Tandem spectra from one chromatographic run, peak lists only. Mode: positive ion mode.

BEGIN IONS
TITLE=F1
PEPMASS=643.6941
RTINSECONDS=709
641.9202 26
641.4224 50
640.9161 100
640.4102 90
605.4091 28
518.3453 38
511.3371 27
496.3369 42
467.3141 32
460.3034 29
438.2912 34
424.2763 32
409.2712 37
363.2023 28
END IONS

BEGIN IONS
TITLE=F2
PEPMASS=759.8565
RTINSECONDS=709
759.8578 100
740.8431 8
740.5085 14
740.1771 11
737.5027 5
496.3287 5
467.3111 6
460.7998 6
460.3047 5
438.2918 6
431.2856 5
380.2493 5
226.9545 5
117.0969 6
END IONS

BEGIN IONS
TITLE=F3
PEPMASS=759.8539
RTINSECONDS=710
759.8561 100
740.8441 5
740.5067 9
740.1752 8
505.3300 4
496.3320 6
467.3094 5
460.3051 7
438.2938 5
431.2792 6
409.2690 4
389.2544 5
175.1379 4
117.0963 5
END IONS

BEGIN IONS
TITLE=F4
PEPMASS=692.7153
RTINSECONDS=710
692.7148 100
690.4680 5
689.4537 9
689.2130 7
681.4429 5
554.3683 5
497.3240 6
482.3211 5
468.2988 5
438.2829 5
226.9551 5
133.0903 8
117.0958 7
87.0485 5
END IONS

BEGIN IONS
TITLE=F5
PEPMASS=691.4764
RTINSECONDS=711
689.9655 43
689.7116 43
689.4528 100
689.2106 62
688.9671 42
678.4387 32
467.3102 34
446.2899 34
439.2815 28
405.2428 30
226.9556 35
175.1370 35
157.1260 34
117.0939 49
END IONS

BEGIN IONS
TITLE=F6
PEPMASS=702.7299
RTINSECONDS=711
702.7347 58
700.4725 21
700.2229 25
699.9500 27
699.4530 31
682.2120 32
577.3827 24
548.3604 22
438.2932 22
424.2780 24
226.9554 100
175.1378 25
158.9662 29
117.0965 34
END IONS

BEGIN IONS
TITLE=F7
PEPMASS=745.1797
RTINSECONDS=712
745.1810 100
741.5134 6
737.5026 8
726.8362 6
726.5016 18
726.1677 45
725.8336 60
725.5002 69
621.4188 5
496.3311 6
467.3128 10
447.2932 7
438.2921 9
409.2686 9
END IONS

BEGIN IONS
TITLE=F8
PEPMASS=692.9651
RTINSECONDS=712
692.9665 100
691.4564 12
689.4548 7
678.4584 7
650.4139 6
563.3574 7
555.3599 8
519.3404 6
505.3262 6
504.3341 7
447.2799 6
403.2539 6
226.9555 12
175.1347 7
END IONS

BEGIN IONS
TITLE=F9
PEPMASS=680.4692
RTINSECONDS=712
678.7073 63
678.4467 78
678.2001 89
677.9523 71
677.7151 37
677.4124 100
677.2060 40
667.2034 20
666.9506 22
666.4600 21
562.3711 23
468.3071 19
439.2818 20
117.0969 27
END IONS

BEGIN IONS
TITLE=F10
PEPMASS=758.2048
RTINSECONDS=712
756.4947 71
755.1859 86
737.5044 80
679.4547 75
518.3434 93
496.3336 83
489.3240 99
467.3113 88
460.3033 94
431.2810 100
409.2688 69
175.1368 98
157.1273 80
117.0968 94
END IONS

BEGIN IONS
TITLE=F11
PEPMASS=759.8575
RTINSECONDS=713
759.8591 100
737.5027 4
723.4890 4
518.3486 5
496.3334 5
489.3256 4
467.3110 4
460.3056 5
447.2958 4
438.2894 5
433.2813 5
431.2850 5
409.2737 5
117.0956 4
END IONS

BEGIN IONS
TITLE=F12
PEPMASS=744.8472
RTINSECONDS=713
744.8474 100
741.1841 8
737.5059 7
726.5043 11
726.1686 23
725.8352 36
725.5016 28
679.4646 7
525.3561 7
496.3322 11
467.3143 11
447.2956 6
438.2915 7
409.2691 8
END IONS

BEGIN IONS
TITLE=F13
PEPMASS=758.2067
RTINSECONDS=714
737.5049 70
679.4660 59
518.3469 62
505.3367 59
496.3291 62
489.3226 100
447.2937 61
438.2913 100
433.2806 62
431.2823 62
402.2607 60
175.1397 59
157.1276 60
117.0961 68
END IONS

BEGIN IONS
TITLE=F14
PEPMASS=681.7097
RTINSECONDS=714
681.7102 100
678.9579 5
678.7076 7
678.4644 7
678.4130 6
678.2066 6
577.3813 4
555.3596 4
548.3538 4
511.3354 4
504.8333 4
504.3282 4
454.2869 4
117.0964 4
END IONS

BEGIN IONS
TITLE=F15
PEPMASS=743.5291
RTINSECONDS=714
741.1794 32
740.8475 55
740.5105 100
740.1761 56
737.5109 25
726.1708 35
725.8350 61
725.5020 74
679.4608 23
505.3400 26
496.3348 28
467.3106 31
438.2898 34
409.2699 31
END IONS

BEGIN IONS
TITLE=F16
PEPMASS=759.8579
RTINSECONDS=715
759.8583 100
737.5034 4
723.4885 3
525.3519 4
518.3482 4
496.3330 3
489.3256 4
467.3119 4
460.3044 5
438.2917 5
431.2827 4
409.2707 4
402.2613 4
117.0963 5
END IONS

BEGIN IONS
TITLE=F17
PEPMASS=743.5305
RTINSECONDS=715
740.8478 59
740.5107 100
740.1765 46
737.5053 40
726.1706 32
725.8362 56
725.5016 58
679.4628 38
525.3520 36
496.3324 48
467.3111 48
447.2950 37
438.2917 46
409.2711 46
END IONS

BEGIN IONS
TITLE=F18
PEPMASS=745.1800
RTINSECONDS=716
745.1813 100
737.5019 7
725.8309 7
725.4984 7
679.4598 5
621.4172 6
554.3732 5
525.3535 7
496.3331 8
467.3114 9
447.2947 6
438.2906 9
409.2696 7
389.2531 5
END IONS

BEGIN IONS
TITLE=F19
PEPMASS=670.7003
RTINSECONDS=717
670.7012 100
667.7736 4
667.7046 6
667.4460 13
667.1997 9
656.4468 4
584.3886 4
562.3729 4
548.3666 4
540.3588 4
511.3404 5
475.3087 5
417.2684 5
87.0500 5
END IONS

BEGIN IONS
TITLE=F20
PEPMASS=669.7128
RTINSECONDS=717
667.6997 30
667.4506 82
667.2018 74
667.1148 19
666.9479 87
666.7089 86
666.4545 89
666.2074 100
511.3319 18
504.3311 21
453.2967 18
226.9567 54
158.9710 23
87.0492 24
END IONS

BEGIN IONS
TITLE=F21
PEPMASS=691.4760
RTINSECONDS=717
691.4742 77
689.4448 100
671.4493 53
671.2017 52
670.9493 78
554.3785 54
525.3524 49
496.8347 41
460.3072 44
409.2660 61
226.9546 48
216.9259 42
175.1356 43
117.0967 68
END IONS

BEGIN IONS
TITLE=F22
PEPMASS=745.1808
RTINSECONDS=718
745.1810 100
737.5038 6
679.4609 5
621.4185 4
554.3712 5
525.3535 6
505.3352 5
496.3314 8
467.3109 7
447.2929 6
438.2901 8
409.2691 8
389.2541 5
380.2485 5
END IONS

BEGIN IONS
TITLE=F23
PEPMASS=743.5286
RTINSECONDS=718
737.5042 83
679.4603 71
621.4194 69
563.3775 66
554.3754 60
525.3507 70
505.3352 64
496.3321 83
467.3101 100
447.2941 90
438.2908 99
409.2699 83
389.2537 72
117.0960 65
END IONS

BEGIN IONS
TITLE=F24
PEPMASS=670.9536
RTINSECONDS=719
670.9543 100
669.4288 22
667.4512 12
562.3698 5
555.3679 5
519.3384 8
504.3290 6
475.3137 6
468.2993 7
453.2992 6
446.2845 6
417.2709 7
405.2536 5
403.2532 6
END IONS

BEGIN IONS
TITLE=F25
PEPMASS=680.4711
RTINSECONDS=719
680.4756 18
678.4164 29
677.4086 100
556.3503 14
525.3568 13
477.3069 13
475.3090 19
467.3111 20
447.2919 16
388.2475 14
226.9542 13
175.1381 15
133.0909 16
117.0968 19
END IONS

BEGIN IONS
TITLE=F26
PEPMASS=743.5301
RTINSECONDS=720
737.5033 97
679.4620 79
621.4196 61
525.3531 74
505.3350 75
496.3338 83
467.8136 60
467.3123 96
447.2944 87
438.2904 100
409.2700 81
389.2541 66
380.2497 61
117.0966 67
END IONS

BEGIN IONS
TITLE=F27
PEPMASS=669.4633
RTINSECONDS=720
667.6963 23
667.4512 43
666.9542 65
666.7058 69
666.4578 91
666.2108 100
665.9593 56
519.3318 19
511.3386 25
497.3207 24
453.2900 18
226.9558 61
117.0966 30
87.0503 22
END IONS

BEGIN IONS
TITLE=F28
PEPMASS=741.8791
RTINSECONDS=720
737.5055 67
679.4611 64
563.3788 53
525.3548 70
505.3351 56
496.3311 82
467.8139 51
467.3113 100
447.2957 66
438.2915 93
409.2699 68
389.2538 57
380.2493 56
117.0967 51
END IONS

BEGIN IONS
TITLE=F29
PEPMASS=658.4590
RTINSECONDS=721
656.6924 32
656.4416 86
656.1942 100
655.9399 55
655.4366 22
645.4424 19
525.3572 18
468.3034 24
453.2987 18
447.2880 19
446.2867 24
226.9564 21
216.9263 24
117.0965 22
END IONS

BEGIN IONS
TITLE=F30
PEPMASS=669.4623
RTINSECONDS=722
667.4468 15
667.2056 25
667.1055 19
666.9543 34
666.7071 87
666.4604 100
666.2080 77
665.9556 48
505.3279 18
453.2943 16
447.2879 20
446.2910 25
410.2622 16
226.9539 52
END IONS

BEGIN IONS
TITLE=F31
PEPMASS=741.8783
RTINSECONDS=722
737.5037 81
679.4620 71
563.3792 60
554.3752 65
525.3530 78
505.3368 65
496.3322 96
467.8138 57
467.3119 97
447.2949 78
438.2906 100
409.2701 97
389.2525 67
380.2499 58
END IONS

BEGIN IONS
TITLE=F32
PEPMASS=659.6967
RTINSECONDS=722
659.6953 100
656.9393 5
656.4490 7
656.1895 9
623.4034 5
569.3765 4
555.3752 4
525.3547 4
439.2784 4
438.2916 5
417.2701 4
410.2664 4
381.2440 4
216.9267 4
END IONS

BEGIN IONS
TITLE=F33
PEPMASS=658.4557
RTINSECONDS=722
656.6929 35
656.4427 85
656.1918 100
655.9381 68
584.3885 33
563.3801 30
540.3616 36
525.3527 30
497.3235 33
446.2893 34
424.2756 34
419.2665 29
388.2476 36
226.9552 37
END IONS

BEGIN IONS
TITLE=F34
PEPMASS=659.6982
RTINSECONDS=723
659.6960 100
656.6959 7
656.2009 6
641.4267 4
584.3854 4
562.3729 4
554.3691 5
526.3434 4
511.3396 5
475.3093 5
463.2903 5
453.2916 5
381.2387 5
226.9560 5
END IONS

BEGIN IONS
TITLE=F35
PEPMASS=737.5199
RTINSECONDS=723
679.4606 73
621.4180 79
563.3782 74
525.3549 62
505.3374 94
496.3328 70
467.3120 83
447.2947 100
438.2933 71
409.2706 90
389.2556 77
186.1301 55
175.1371 86
117.0965 90
END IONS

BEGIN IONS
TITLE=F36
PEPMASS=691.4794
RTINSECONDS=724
689.4482 65
671.4554 62
671.2061 65
670.9561 100
670.7049 53
554.3753 59
496.8368 43
496.3345 66
467.3110 57
409.2708 61
226.9551 68
216.9260 50
175.1365 48
87.0506 44
END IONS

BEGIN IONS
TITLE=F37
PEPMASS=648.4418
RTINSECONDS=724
648.4433 100
646.9352 8
646.4315 15
645.9413 8
645.6854 17
645.4343 42
645.1896 41
644.9415 21
533.3469 7
525.3624 7
482.3215 7
424.2786 8
226.9537 7
186.1313 7
END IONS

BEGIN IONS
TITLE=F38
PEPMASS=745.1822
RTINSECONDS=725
745.1819 100
737.5043 7
679.4616 7
621.4202 5
525.3535 6
505.3372 6
496.3328 8
467.8141 5
467.3119 10
447.2949 7
438.2903 8
409.2697 8
389.2534 5
380.2489 5
END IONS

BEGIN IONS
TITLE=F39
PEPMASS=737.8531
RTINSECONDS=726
679.4614 66
621.4195 68
563.3779 72
525.3552 60
505.3357 65
496.3305 72
467.3097 100
447.2961 97
438.2923 96
409.2692 84
389.2545 72
380.2513 54
175.1378 62
117.0959 86
END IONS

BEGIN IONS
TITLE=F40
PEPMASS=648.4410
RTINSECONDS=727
648.4392 100
646.4271 7
645.6958 8
645.4339 18
645.1872 8
644.9330 6
540.3593 8
525.3536 5
521.3325 6
496.3324 6
467.3188 8
447.2945 6
431.2823 6
226.9549 6
END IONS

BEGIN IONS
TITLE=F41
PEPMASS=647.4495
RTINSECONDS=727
645.9368 33
645.4316 68
645.1850 100
644.9311 85
576.3881 33
540.3545 29
505.3449 30
482.3191 61
453.2952 36
447.2931 31
446.2916 31
424.2767 36
158.9729 33
117.0953 40
END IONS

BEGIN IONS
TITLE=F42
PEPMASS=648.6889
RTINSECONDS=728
648.6891 100
646.9288 6
645.6897 6
645.1866 10
606.4070 6
547.3629 7
525.8566 6
475.3068 5
467.3114 8
460.3043 7
446.2879 7
431.2880 6
424.2714 6
388.2461 6
END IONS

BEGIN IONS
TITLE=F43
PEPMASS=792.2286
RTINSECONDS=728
767.5118 47
745.5190 68
745.1819 88
744.8447 100
737.5034 62
511.3367 61
482.3172 68
467.3127 58
409.2704 53
395.2561 50
389.2521 44
175.1375 60
157.1254 47
117.0966 86
END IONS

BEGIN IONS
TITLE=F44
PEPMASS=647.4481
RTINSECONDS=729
645.4384 32
645.1837 100
644.9283 54
598.3907 30
577.3705 27
562.3701 40
525.3607 35
519.3413 29
496.3354 35
482.3159 33
447.2964 34
438.2938 34
117.0964 31
115.0830 27
END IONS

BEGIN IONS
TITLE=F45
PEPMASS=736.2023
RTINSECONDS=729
679.4600 55
621.4191 62
563.3793 68
525.3556 60
505.3367 71
496.3341 61
467.3116 100
447.2948 99
438.2915 88
409.2690 75
389.2536 61
233.1784 54
175.1376 71
117.0963 89
END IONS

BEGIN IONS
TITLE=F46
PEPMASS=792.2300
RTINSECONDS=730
745.5110 70
745.1805 97
744.8508 57
737.5030 50
511.3366 63
496.3305 59
482.3162 59
467.3104 48
453.2950 54
438.2911 45
424.2753 51
175.1379 68
157.1257 47
117.0970 100
END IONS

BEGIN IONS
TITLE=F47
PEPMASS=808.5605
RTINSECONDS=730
808.5572 100
737.5004 4
679.4670 3
562.3735 4
533.3503 3
505.3322 3
504.3306 4
496.3323 4
475.3098 4
467.3124 4
446.2907 4
438.2909 4
417.2668 4
117.0962 4
END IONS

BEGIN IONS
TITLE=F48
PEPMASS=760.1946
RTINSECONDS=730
760.1943 100
737.5030 7
679.4575 9
554.3803 7
518.3465 7
496.3318 9
489.3243 11
467.3146 7
460.3085 7
438.2925 11
409.2703 8
389.2514 7
117.0963 10
99.0864 7
END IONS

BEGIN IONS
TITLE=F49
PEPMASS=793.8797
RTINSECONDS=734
793.8806 100
745.8497 6
745.5154 12
745.1824 13
744.8419 12
563.3807 7
511.3317 6
496.3359 8
453.2970 7
447.2962 7
438.2928 7
389.2583 7
175.1386 9
99.0847 7
END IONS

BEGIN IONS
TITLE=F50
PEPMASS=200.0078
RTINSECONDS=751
195.0013 27
178.9318 4
177.9897 5
176.9912 100
174.9943 23
168.9756 10
158.9799 58
156.9825 7
150.9669 5
140.9693 20
125.0135 4
122.9583 4
120.9616 4
116.9851 4
END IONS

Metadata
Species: Mus musculus
Acquired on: impact
Preparation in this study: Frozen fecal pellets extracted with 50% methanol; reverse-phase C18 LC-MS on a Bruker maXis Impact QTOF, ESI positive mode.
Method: LC-MS C18 positive ESI, maXis Impact
Infection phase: post
Extract: 50% methanol
Health: healthy
Latitude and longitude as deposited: 32.84 N, 117.26 W
Time: day 90 post-infection
Treatment: uninfected control
Material: feces
Repository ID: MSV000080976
